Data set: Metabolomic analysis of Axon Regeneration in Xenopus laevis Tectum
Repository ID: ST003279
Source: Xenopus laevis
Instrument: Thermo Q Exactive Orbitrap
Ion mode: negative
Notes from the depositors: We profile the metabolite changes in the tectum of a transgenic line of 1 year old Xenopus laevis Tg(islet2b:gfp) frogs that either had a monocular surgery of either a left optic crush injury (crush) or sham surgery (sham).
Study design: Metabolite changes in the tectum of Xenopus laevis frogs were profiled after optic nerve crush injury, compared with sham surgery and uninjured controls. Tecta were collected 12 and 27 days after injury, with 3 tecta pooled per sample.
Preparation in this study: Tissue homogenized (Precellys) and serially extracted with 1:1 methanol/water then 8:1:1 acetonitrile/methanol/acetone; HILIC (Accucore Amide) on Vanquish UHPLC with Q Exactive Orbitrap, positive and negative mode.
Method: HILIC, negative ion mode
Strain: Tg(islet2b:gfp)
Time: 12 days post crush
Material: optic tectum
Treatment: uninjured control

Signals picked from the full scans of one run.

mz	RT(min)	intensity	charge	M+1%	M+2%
72.942	14.86	9.1e3	-	-	-
131.035	14.86	8.1e3	-	-	-
173.085	14.88	1.1e5	-	-	-
257.820	14.88	1.0e5	-	-	-
255.822	14.88	1.0e5	-	-	-
115.920	14.88	8.9e4	-	-	-
116.928	14.88	7.7e4	-	-	-
160.841	14.88	6.6e4	-	-	-
162.838	14.88	6.0e4	-	-	-
189.921	14.88	4.1e4	-	-	-
200.805	14.88	3.6e4	-	-	-
259.817	14.88	3.6e4	-	-	-
132.922	14.88	3.0e4	-	-	-
209.834	14.88	2.1e4	-	-	-
132.899	14.88	2.1e4	-	-	-
99.925	14.88	1.7e4	-	-	-
142.928	14.88	1.5e4	-	-	-
131.915	14.88	1.1e4	-	-	-
160.918	14.88	9.3e3	-	-	-
208.059	14.88	8.5e3	-	-	-
256.822	14.88	8.1e3	-	-	-
179.841	14.88	8.1e3	-	-	-
172.147	14.95	1.0e4	-	-	-
115.920	14.98	1.6e5	-	-	-
178.977	14.98	1.5e5	-	-	-
307.990	14.98	6.4e4	-	-	-
145.923	14.98	5.2e4	-	-	-
132.923	14.98	4.7e4	-	-	-
132.899	14.98	4.3e4	-	-	-
135.970	14.98	2.7e4	-	-	-
309.988	14.98	2.2e4	-	-	-
172.064	14.98	2.1e4	-	-	-
116.920	14.98	1.8e4	-	-	-
172.112	14.98	1.2e4	-	-	-
172.097	14.98	1.2e4	-	-	-
157.059	14.98	8.5e3	-	-	-
318.019	15.00	2.5e4	-	-	-
